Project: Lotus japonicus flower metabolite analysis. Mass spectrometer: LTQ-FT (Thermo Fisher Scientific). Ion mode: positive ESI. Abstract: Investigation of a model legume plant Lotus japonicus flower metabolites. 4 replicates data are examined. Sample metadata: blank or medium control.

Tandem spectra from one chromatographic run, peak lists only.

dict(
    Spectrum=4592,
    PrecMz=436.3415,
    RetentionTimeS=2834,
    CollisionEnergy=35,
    x=[390.9163, 392.0829, 372.1414, 355.2061, 149.0062, 371.2610, 354.3099, 389.1428, 395.7083, 373.1171],
    intensity=[1.000, 0.093, 0.065, 0.056, 0.030, 0.023, 0.023, 0.023, 0.022, 0.021]
)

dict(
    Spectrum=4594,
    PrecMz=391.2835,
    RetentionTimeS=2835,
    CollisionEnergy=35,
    x=[149.0528, 278.9838, 166.9957, 260.7515, 373.0808, 150.1198, 260.0536, 345.1509, 327.0549, 350.8546, 372.0563, 280.1008, 346.3338],
    intensity=[1.000, 0.277, 0.186, 0.089, 0.079, 0.071, 0.053, 0.052, 0.038, 0.030, 0.029, 0.026, 0.022]
)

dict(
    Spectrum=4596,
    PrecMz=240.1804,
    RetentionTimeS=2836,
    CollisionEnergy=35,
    x=[194.9984, 133.0396, 89.0980, 177.1040, 196.1578, 151.1770, 134.0616],
    intensity=[1.000, 0.374, 0.150, 0.093, 0.061, 0.035, 0.026]
)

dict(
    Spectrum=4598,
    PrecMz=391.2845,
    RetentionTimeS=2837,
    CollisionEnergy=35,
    x=[149.0198, 279.0613, 167.0872, 345.1317, 373.2964, 260.9219, 260.2119, 150.1730, 327.0712, 371.9597, 280.0194, 349.7899],
    intensity=[1.000, 0.326, 0.244, 0.092, 0.078, 0.064, 0.063, 0.062, 0.047, 0.030, 0.030, 0.021]
)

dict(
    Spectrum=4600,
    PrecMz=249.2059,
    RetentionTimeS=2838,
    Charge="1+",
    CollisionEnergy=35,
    x=[173.0050, 114.9702, 117.0497, 174.0234, 231.0239, 174.9742, 101.0748, 116.0434],
    intensity=[1.000, 0.313, 0.152, 0.109, 0.054, 0.054, 0.053, 0.023]
)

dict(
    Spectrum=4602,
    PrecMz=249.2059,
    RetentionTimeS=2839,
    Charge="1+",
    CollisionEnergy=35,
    x=[172.9923, 115.0115, 174.0583, 117.0277, 175.0284, 231.0450, 101.0668, 116.1323],
    intensity=[1.000, 0.332, 0.140, 0.118, 0.085, 0.060, 0.052, 0.036]
)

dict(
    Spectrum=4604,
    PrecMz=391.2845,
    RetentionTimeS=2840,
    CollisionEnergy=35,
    x=[148.9122, 278.9407, 166.9383, 373.1615, 344.9873, 150.1381, 351.0454, 279.9552, 348.9744, 372.0162, 374.2281, 349.9722],
    intensity=[1.000, 0.310, 0.250, 0.084, 0.060, 0.054, 0.043, 0.035, 0.033, 0.025, 0.022, 0.022]
)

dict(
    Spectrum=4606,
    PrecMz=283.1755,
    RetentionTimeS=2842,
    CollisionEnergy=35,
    x=[239.0669, 133.1286, 177.0983, 266.9004, 89.0708, 195.2270],
    intensity=[1.000, 0.106, 0.081, 0.063, 0.057, 0.021]
)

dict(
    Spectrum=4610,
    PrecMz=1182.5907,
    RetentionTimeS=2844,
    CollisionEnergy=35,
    x=[851.8868, 920.7535, 1019.6311, 1091.3380, 969.6467, 1134.4550, 1133.8225, 946.4646, 847.6710, 1051.9388, 1161.5382, 1123.8466, 1035.9531, 1077.5201],
    intensity=[1.000, 0.801, 0.750, 0.721, 0.608, 0.508, 0.474, 0.463, 0.449, 0.424, 0.368, 0.364, 0.307, 0.292]
)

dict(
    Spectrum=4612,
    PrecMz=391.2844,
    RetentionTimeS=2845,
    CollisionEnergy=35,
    x=[149.0170, 278.9535, 166.8929, 373.0412, 150.0291, 345.0267, 372.1968, 327.0358, 344.0977, 349.3892, 374.0121],
    intensity=[1.000, 0.287, 0.199, 0.077, 0.057, 0.050, 0.038, 0.037, 0.023, 0.021, 0.021]
)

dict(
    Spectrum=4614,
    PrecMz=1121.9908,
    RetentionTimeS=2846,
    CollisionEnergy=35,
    x=[989.9465, 889.9656, 877.8904, 778.0442, 991.0437, 879.0613, 766.0222, 665.8634, 790.2024, 890.9904, 969.9775, 778.9374, 666.8873, 677.9290],
    intensity=[1.000, 0.323, 0.239, 0.123, 0.121, 0.114, 0.095, 0.068, 0.060, 0.059, 0.058, 0.050, 0.044, 0.042]
)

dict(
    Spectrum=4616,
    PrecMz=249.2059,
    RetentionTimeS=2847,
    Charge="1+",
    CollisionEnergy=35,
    x=[172.9999, 114.9483, 117.0740, 173.9919, 175.0042, 100.9963, 230.9173],
    intensity=[1.000, 0.334, 0.110, 0.105, 0.069, 0.059, 0.054]
)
